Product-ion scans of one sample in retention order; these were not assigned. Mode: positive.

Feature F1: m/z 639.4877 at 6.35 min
87.0446 = 4.0
113.0601 = 2.7
121.0995 = 3.7
159.1167 = 2.4
173.1310 = 2.1
175.1475 = 2.0
219.2076 = 2.2
245.2260 = 2.7
285.2552 = 7.9
303.2691 = 3.7
321.2086 = 19.3
321.2820 = 7.0
322.2042 = 3.3
322.2831 = 2.2
323.2544 = 5.1
324.2562 = 2.0
337.2715 = 7.1
339.1604 = 2.1
339.2200 = 100.0
339.2844 = 4.5
340.2214 = 16.2
341.2213 = 2.5
342.2230 = 2.0
357.1859 = 4.9
357.2307 = 93.8
358.2320 = 15.2
359.2458 = 2.2
375.2426 = 43.3
376.2435 = 6.5
639.4888 = 88.0

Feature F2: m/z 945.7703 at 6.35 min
339.2207 = 8.5
340.2245 = 6.8
341.2247 = 3.5
343.2146 = 3.4
345.2372 = 100.0
346.2399 = 15.7
357.2298 = 9.8
358.2356 = 7.0
359.2333 = 2.8
361.2243 = 3.8
375.2413 = 3.3
376.2440 = 4.2
639.4872 = 4.1
640.4873 = 11.8
641.4941 = 14.8
642.4938 = 2.7
643.4810 = 8.7
644.4782 = 2.4
645.5075 = 16.0
646.5079 = 7.3

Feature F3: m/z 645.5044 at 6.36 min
319.2272 = 2.9
323.2516 = 3.5
325.2073 = 2.1
340.2214 = 3.4
343.2172 = 4.0
345.1584 = 4.6
345.2385 = 100.0
346.2416 = 24.8
346.2668 = 14.9
347.2405 = 2.4
347.2819 = 4.1
349.2431 = 2.9
642.4970 = 4.1
643.4724 = 3.7

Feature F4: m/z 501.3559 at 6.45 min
109.1029 = 8.6
124.0886 = 8.6
155.0071 = 5.6
157.0479 = 7.1
162.1077 = 8.3
185.0714 = 5.6
215.0082 = 6.8
216.0986 = 5.0
301.1018 = 9.5
313.2693 = 5.0
317.1299 = 7.7
323.2219 = 6.5
327.2825 = 5.0
327.7072 = 9.8
333.2007 = 5.9
337.2342 = 7.7
337.7466 = 6.8
337.9430 = 5.0
347.2632 = 5.0
349.1686 = 5.0
353.1998 = 5.6
373.2254 = 9.5
374.2217 = 5.3
413.1654 = 5.9
413.6637 = 9.5
417.1860 = 6.2
420.9198 = 7.7
432.1795 = 5.9
459.1968 = 8.9
467.0378 = 5.3
479.1750 = 5.0
480.2763 = 6.2
481.1645 = 5.3
481.7390 = 8.0
499.3692 = 5.9
501.3580 = 100.0

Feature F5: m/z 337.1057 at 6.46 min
81.0688 = 5.4
91.0545 = 5.6
95.0855 = 4.5
110.0972 = 4.3
115.0361 = 3.9
134.9997 = 3.9
142.9791 = 3.7
199.1434 = 5.6
207.2140 = 3.5
213.1220 = 6.0
223.1676 = 3.7
226.0909 = 5.0
230.0821 = 4.5
235.1304 = 3.3
243.0959 = 4.8
245.1899 = 5.2
265.2535 = 3.7
273.1271 = 4.3
281.2441 = 3.5
287.0374 = 5.2
289.1712 = 11.6
296.1490 = 8.1
298.0098 = 4.8
309.1707 = 3.9
309.1997 = 5.2
311.2316 = 5.8
312.9058 = 3.3
317.3177 = 4.5
318.2255 = 3.7
319.2475 = 5.4
321.2787 = 3.5
335.1274 = 3.5
335.1951 = 5.6
337.1056 = 100.0

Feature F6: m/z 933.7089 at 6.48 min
337.2055 = 11.3
338.2063 = 2.7
343.2207 = 30.1
355.2155 = 51.0
356.2200 = 7.9
373.2254 = 39.9
374.2306 = 7.4
635.4567 = 100.0
636.4604 = 37.7
637.4611 = 7.7
639.4514 = 2.1
641.4753 = 3.3

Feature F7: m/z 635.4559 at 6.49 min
123.1174 = 2.1
299.2561 = 8.1
321.2380 = 5.1
337.1038 = 19.9
337.2047 = 19.2
338.1043 = 3.3
338.2198 = 2.4
339.2234 = 2.9
355.1607 = 4.1
355.2150 = 100.0
356.2210 = 17.8
357.2111 = 3.4
357.2372 = 2.2
373.2257 = 88.6
374.2293 = 14.6
635.4576 = 79.0

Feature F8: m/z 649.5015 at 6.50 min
321.2384 = 100.0
322.2422 = 17.6
323.2530 = 2.1
349.1780 = 4.2
351.2523 = 37.6
352.2523 = 11.9
355.2214 = 2.2
371.1892 = 6.0
373.1825 = 2.3
487.1536 = 2.1

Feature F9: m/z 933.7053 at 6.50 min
140.0733 = 6.4
155.0803 = 3.9
230.0177 = 5.3
274.0886 = 4.4
279.1556 = 3.3
312.2183 = 3.6
322.0995 = 4.8
337.2047 = 38.6
338.2068 = 10.8
343.2248 = 13.0
355.2168 = 93.2
356.2269 = 17.7
357.2113 = 9.9
373.2262 = 61.7
374.2235 = 6.1
382.2098 = 3.8
465.3214 = 3.8
469.3172 = 3.9
470.0084 = 3.3
573.8422 = 4.1
582.0955 = 3.9
593.0777 = 5.9
605.8068 = 3.5
616.3517 = 3.6
633.9182 = 3.5
635.3398 = 6.5
635.4568 = 100.0
636.4549 = 48.3
637.4690 = 22.7
638.4894 = 5.6
639.2776 = 3.5
639.4330 = 3.6
641.4702 = 4.7
659.3879 = 5.2
661.4561 = 3.3
809.2062 = 4.2

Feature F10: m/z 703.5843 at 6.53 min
184.0736 = 13.4
363.2873 = 100.0
364.2898 = 25.5
365.3010 = 2.7
530.4265 = 2.8

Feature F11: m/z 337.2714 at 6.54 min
81.0703 = 1.7
83.0490 = 1.9
98.1028 = 2.2
109.0998 = 2.4
119.0839 = 2.6
141.0178 = 2.5
149.1358 = 3.8
153.1286 = 1.8
192.9531 = 2.6
209.1842 = 1.7
213.0225 = 2.4
231.0863 = 2.1
247.9364 = 2.1
255.0973 = 2.0
260.2443 = 2.6
263.2298 = 2.0
271.0929 = 1.8
273.2152 = 2.0
274.0591 = 2.3
281.1897 = 2.8
292.9000 = 3.0
293.0172 = 2.2
295.7090 = 3.9
299.1613 = 1.8
315.1778 = 1.6
327.1902 = 2.4
332.2049 = 2.2
335.1813 = 2.4
335.2752 = 6.0
335.6768 = 2.0
335.7595 = 3.0
337.2712 = 100.0

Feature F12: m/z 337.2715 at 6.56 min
83.0885 = 1.0
87.0447 = 0.8
92.0621 = 0.6
109.0987 = 1.0
111.0217 = 0.7
121.0256 = 0.8
133.0399 = 0.9
172.9607 = 1.3
173.0468 = 0.7
190.1594 = 0.6
197.1248 = 1.2
221.0843 = 0.6
230.1370 = 1.2
231.1417 = 0.8
248.9189 = 1.4
261.1279 = 1.1
261.2491 = 1.7
277.1266 = 0.6
291.1698 = 0.8
291.2648 = 0.8
295.1911 = 0.8
296.2393 = 0.6
301.1615 = 0.7
315.1487 = 0.7
316.1427 = 1.0
319.2941 = 0.6
320.1913 = 0.8
325.2415 = 1.2
334.7759 = 1.2
335.0324 = 0.9
335.1811 = 0.6
335.2629 = 2.2
335.3039 = 0.9
335.6996 = 0.8
335.7711 = 1.2
337.2698 = 100.0

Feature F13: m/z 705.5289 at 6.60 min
184.0731 = 6.8
331.2227 = 2.0
337.2702 = 11.6
391.2451 = 100.0
392.2480 = 19.1
393.2525 = 4.3
703.4982 = 2.8

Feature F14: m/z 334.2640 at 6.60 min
87.0438 = 5.0
95.0503 = 5.8
95.0817 = 7.3
98.0124 = 5.0
98.9745 = 9.2
99.0195 = 7.9
111.0221 = 5.8
116.9874 = 8.5
120.0243 = 9.8
121.1039 = 7.5
124.0278 = 9.8
133.0164 = 9.4
133.0319 = 6.0
137.0072 = 4.8
146.9939 = 6.5
157.0993 = 6.7
161.0094 = 5.0
169.0489 = 6.4
177.1304 = 8.3
186.0758 = 5.8
186.1149 = 10.8
195.0384 = 6.0
195.1188 = 8.7
204.1377 = 14.3
213.1366 = 5.6
229.1438 = 49.0
233.0243 = 4.8
262.2599 = 5.4
279.1873 = 5.6
289.2177 = 5.2
295.1958 = 6.9
297.8853 = 5.0
304.2223 = 5.2
317.2058 = 6.7
317.2456 = 6.0
334.2641 = 100.0

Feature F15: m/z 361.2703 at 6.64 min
82.0749 = 4.4
122.0256 = 4.0
131.0078 = 9.3
145.0493 = 4.0
158.9528 = 5.3
195.0676 = 3.4
198.8674 = 3.8
201.1303 = 4.4
252.9697 = 3.2
274.1605 = 4.4
316.2050 = 3.8
341.3601 = 3.0
347.2292 = 3.6
351.1958 = 4.0
354.2457 = 3.2
359.1813 = 3.2
359.2384 = 5.1
361.2694 = 100.0

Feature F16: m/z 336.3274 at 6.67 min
81.0657 = 30.3
97.0997 = 31.8
101.0578 = 28.8
109.0609 = 40.9
113.1312 = 42.4
121.0962 = 25.8
136.1241 = 25.8
145.0292 = 27.3
147.1127 = 42.4
159.9721 = 30.3
165.1283 = 39.4
168.0414 = 33.3
173.0445 = 37.9
174.8748 = 28.8
210.0862 = 30.3
210.1838 = 42.4
227.0161 = 33.3
230.1073 = 36.4
234.1951 = 30.3
235.2355 = 31.8
237.2222 = 37.9
253.1464 = 42.4
255.1500 = 25.8
266.2558 = 27.3
279.1580 = 48.5
284.0295 = 40.9
313.0493 = 36.4
313.9968 = 45.5
319.1567 = 30.3
319.2967 = 89.4
327.9181 = 45.5
334.0237 = 25.8
334.1736 = 42.4
334.2367 = 24.2
336.3286 = 100.0

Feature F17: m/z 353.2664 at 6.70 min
81.0692 = 8.2
83.0863 = 4.7
85.0687 = 7.7
90.0574 = 5.2
95.0188 = 3.7
95.0878 = 4.0
107.0498 = 4.2
116.9900 = 4.9
121.1004 = 4.4
135.0861 = 3.5
135.1176 = 4.0
145.0077 = 3.4
151.1587 = 5.4
153.0960 = 4.7
155.0096 = 3.9
163.1467 = 3.7
175.1319 = 3.5
192.8689 = 5.0
201.0590 = 4.4
214.1044 = 4.2
263.2419 = 10.2
264.2629 = 6.5
285.1654 = 4.2
293.0241 = 4.5
301.1644 = 3.0
313.2899 = 3.2
319.2572 = 5.5
331.2729 = 3.0
331.3032 = 6.0
332.2791 = 3.7
332.3173 = 3.4
334.0593 = 3.7
337.2092 = 3.2
341.2339 = 3.2
344.2114 = 4.9
353.2655 = 100.0

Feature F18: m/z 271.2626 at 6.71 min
84.0791 = 56.6
85.0988 = 53.3
97.1034 = 100.0
111.1232 = 45.0
118.9928 = 40.0
119.0888 = 33.3
158.0526 = 46.7
169.1050 = 40.0
199.1180 = 48.3
210.0354 = 26.7
228.0798 = 56.6
235.1689 = 41.7
242.1031 = 50.0
245.1255 = 50.0
253.1255 = 38.3

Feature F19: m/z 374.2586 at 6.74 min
88.0441 = 3.9
125.1332 = 5.0
127.0316 = 3.5
127.1114 = 5.4
131.0000 = 7.2
133.0853 = 3.7
134.0247 = 6.5
137.8797 = 3.5
149.0109 = 7.4
155.1415 = 3.9
158.0668 = 3.9
158.1047 = 4.5
163.0393 = 5.2
167.0255 = 12.4
178.1089 = 5.9
197.1302 = 6.3
206.1254 = 5.9
220.9358 = 4.6
228.1908 = 3.5
237.2241 = 6.5
243.1490 = 9.3
258.1254 = 5.6
263.2368 = 4.8
264.2456 = 4.3
312.2030 = 5.4
313.2297 = 6.3
326.2615 = 5.0
335.1551 = 5.8
337.2061 = 18.7
338.2052 = 4.6
338.2990 = 7.0
339.1670 = 3.9
355.2309 = 5.9
358.2884 = 3.5
369.1793 = 4.6
374.2581 = 100.0

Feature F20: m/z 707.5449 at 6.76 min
161.1312 = 2.2
184.0747 = 18.3
185.0779 = 2.3
201.9131 = 2.9
237.1439 = 3.2
327.2282 = 3.7
350.2534 = 2.2
353.2647 = 46.0
354.2732 = 7.4
355.0300 = 2.8
357.2460 = 2.7
359.2517 = 2.4
364.2938 = 3.5
377.2216 = 5.0
377.2642 = 100.0
378.2680 = 22.2
379.2798 = 3.0
396.0986 = 2.3
403.3004 = 2.6
557.2971 = 2.1
566.4106 = 2.1
615.3393 = 2.2
619.0132 = 2.4
704.5652 = 3.4
705.5867 = 4.2

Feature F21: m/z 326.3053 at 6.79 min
83.0864 = 3.6
95.0820 = 3.9
97.9672 = 3.0
121.0996 = 2.4
122.1033 = 3.0
125.1340 = 2.3
135.1165 = 6.3
145.0694 = 3.0
167.1499 = 3.0
179.1779 = 2.0
194.1079 = 2.3
227.1464 = 2.7
229.1454 = 3.2
240.0554 = 2.7
245.1162 = 4.5
247.2503 = 3.8
271.1747 = 2.5
281.1733 = 3.3
285.1755 = 2.5
286.1857 = 3.6
287.1667 = 3.0
288.2801 = 3.0
297.9279 = 3.1
299.1046 = 2.6
303.1828 = 10.9
308.2851 = 5.3
309.2834 = 15.4
311.2490 = 2.9
311.2664 = 3.0
311.3086 = 2.9
321.2006 = 4.8
323.2600 = 2.4
324.2535 = 4.1
324.3564 = 2.3
324.6745 = 2.1
326.3029 = 100.0

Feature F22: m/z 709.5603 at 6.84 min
121.1063 = 2.4
136.9206 = 2.3
184.0784 = 4.8
193.1574 = 2.8
203.0410 = 2.8
289.1559 = 2.3
327.2881 = 2.4
337.1015 = 22.6
337.1851 = 2.6
338.1021 = 3.1
339.2865 = 8.4
348.3634 = 2.7
357.2608 = 2.2
359.2210 = 2.7
393.2619 = 100.0
394.2658 = 21.4
395.2768 = 4.3
410.1845 = 2.0
449.2213 = 2.3
524.8585 = 2.0
540.8286 = 2.7
598.4600 = 2.9
644.5247 = 2.0

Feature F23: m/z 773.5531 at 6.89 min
100.0763 = 2.0
184.0731 = 9.9
307.2057 = 2.3
308.3092 = 2.6
333.2423 = 2.9
337.2709 = 2.0
393.1499 = 3.1
393.2034 = 4.6
393.2614 = 100.0
394.2674 = 21.3
403.0462 = 2.1
403.2811 = 91.0
404.2877 = 17.7
405.2602 = 3.0
405.2891 = 4.2
409.2396 = 2.3
472.3578 = 2.3
534.8930 = 2.8
771.5318 = 3.0

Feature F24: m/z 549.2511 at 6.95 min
88.0400 = 4.1
127.0905 = 4.1
206.0858 = 4.1
210.1492 = 3.8
281.1828 = 4.4
288.1670 = 4.7
293.1767 = 4.6
311.1942 = 12.2
329.2031 = 12.7
330.2047 = 8.2
337.1003 = 4.0
377.1474 = 4.4
380.2190 = 4.1
405.2002 = 8.5
406.2122 = 6.5
419.1839 = 8.2
419.2677 = 4.1
420.2320 = 4.7
421.2410 = 10.6
421.8067 = 4.1
422.2498 = 5.2
433.2000 = 8.1
434.2016 = 10.0
447.2142 = 7.4
461.1919 = 3.8
461.2611 = 6.2
462.1924 = 4.0
484.2903 = 3.8
493.2579 = 8.7
511.7258 = 4.6
519.8539 = 5.6
520.2493 = 6.0
521.2726 = 6.5
522.2454 = 6.0
547.2811 = 4.7
549.2482 = 100.0

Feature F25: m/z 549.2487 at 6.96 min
184.0759 = 7.1
293.1834 = 5.2
294.1813 = 9.0
299.1970 = 20.8
299.7016 = 4.5
311.1874 = 88.4
312.1903 = 22.3
318.2542 = 4.5
322.1302 = 5.6
326.6568 = 6.1
329.1301 = 5.6
329.1979 = 82.3
330.2044 = 5.5
341.3028 = 11.0
369.3374 = 4.7
376.0790 = 4.8
381.2980 = 5.0
404.1338 = 5.0
405.2086 = 4.4
419.2314 = 6.0
420.2263 = 9.8
421.2360 = 9.4
430.7884 = 5.3
433.2053 = 6.0
433.2377 = 6.9
447.2166 = 8.7
461.1913 = 8.9
461.2569 = 11.6
461.3408 = 4.4
506.3265 = 4.8
521.2620 = 14.2
546.3482 = 4.5
546.4869 = 9.0
547.3323 = 5.3
547.3962 = 23.9
549.2516 = 100.0

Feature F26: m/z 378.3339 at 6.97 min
79.9536 = 7.4
84.0862 = 9.3
115.0521 = 6.1
118.0895 = 10.6
133.0335 = 6.4
133.1006 = 7.4
164.9774 = 6.1
183.0730 = 10.9
186.0536 = 16.7
203.1041 = 6.4
231.0980 = 7.4
239.0822 = 6.7
247.2367 = 5.4
255.1711 = 8.7
283.2083 = 6.4
293.1730 = 12.8
301.2423 = 9.6
311.1902 = 43.6
312.1922 = 5.4
313.1860 = 5.1
319.2627 = 5.8
329.1977 = 41.4
330.2031 = 5.4
331.2095 = 6.4
333.2113 = 7.0
339.1805 = 17.0
341.1140 = 7.4
352.2131 = 10.3
356.2529 = 7.7
360.3394 = 8.0
361.2132 = 8.7
363.2508 = 8.0
373.2419 = 8.0
378.3364 = 100.0

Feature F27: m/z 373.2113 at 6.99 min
101.0825 = 4.0
110.1054 = 7.8
113.1342 = 6.0
170.0126 = 4.3
201.1285 = 6.0
223.1049 = 6.8
258.1105 = 4.7
281.1049 = 6.0
289.6966 = 7.3
329.9662 = 6.2
331.2455 = 6.2
339.2797 = 6.8
342.2521 = 5.5
350.1538 = 4.7
371.1646 = 9.3
373.2121 = 100.0

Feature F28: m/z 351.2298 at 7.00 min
90.0535 = 3.1
95.0474 = 4.0
100.1126 = 3.0
109.0975 = 2.3
112.0276 = 5.1
134.1082 = 4.1
159.1139 = 4.0
181.0484 = 5.8
184.0761 = 3.1
187.0519 = 2.8
188.1590 = 2.7
201.1538 = 3.5
203.0915 = 3.0
225.1079 = 2.4
236.2025 = 2.4
263.2048 = 3.3
264.2611 = 3.3
266.2846 = 4.2
272.9197 = 2.8
275.2656 = 2.5
283.1127 = 2.5
293.1118 = 2.7
294.7525 = 4.4
312.2083 = 3.4
314.2111 = 3.1
333.2771 = 2.8
349.2638 = 2.3
351.2299 = 100.0

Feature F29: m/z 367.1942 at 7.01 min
84.9616 = 3.7
93.0708 = 5.9
96.0431 = 5.9
107.0852 = 10.7
117.0741 = 4.3
119.0182 = 5.3
121.1049 = 5.3
126.0827 = 5.0
132.1005 = 5.0
148.8833 = 10.7
169.0997 = 5.0
173.0111 = 4.6
181.0537 = 9.6
185.1305 = 4.1
201.0684 = 4.8
233.1933 = 8.7
240.0637 = 7.3
277.1017 = 5.0
299.2030 = 6.8
303.2993 = 5.5
313.2191 = 6.8
322.1966 = 5.0
330.1495 = 4.6
339.1770 = 5.5
365.1125 = 4.8
365.2337 = 5.0
367.1929 = 100.0

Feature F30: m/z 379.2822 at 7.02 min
89.0577 = 5.9
100.0761 = 5.6
113.0288 = 4.3
129.1031 = 6.5
137.0961 = 7.4
159.1151 = 5.2
163.0007 = 5.9
175.1576 = 6.3
195.0050 = 6.8
213.9536 = 7.4
221.0767 = 7.2
271.1789 = 4.5
311.1982 = 5.9
313.2374 = 5.0
313.2829 = 3.8
314.1264 = 4.5
331.2101 = 12.0
334.2949 = 5.4
335.2289 = 4.1
338.1744 = 5.2
338.3462 = 3.8
360.2959 = 3.6
361.2947 = 6.1
373.0537 = 4.5
377.2523 = 4.1
377.3315 = 4.1
379.2810 = 100.0

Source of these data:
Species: Homo sapiens
Instrument: impact
Time: day 0
Material: feces
Method: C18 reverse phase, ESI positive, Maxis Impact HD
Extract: ethanol-water (9:1)
Clinical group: healthy
Title: Malawi Legume Study
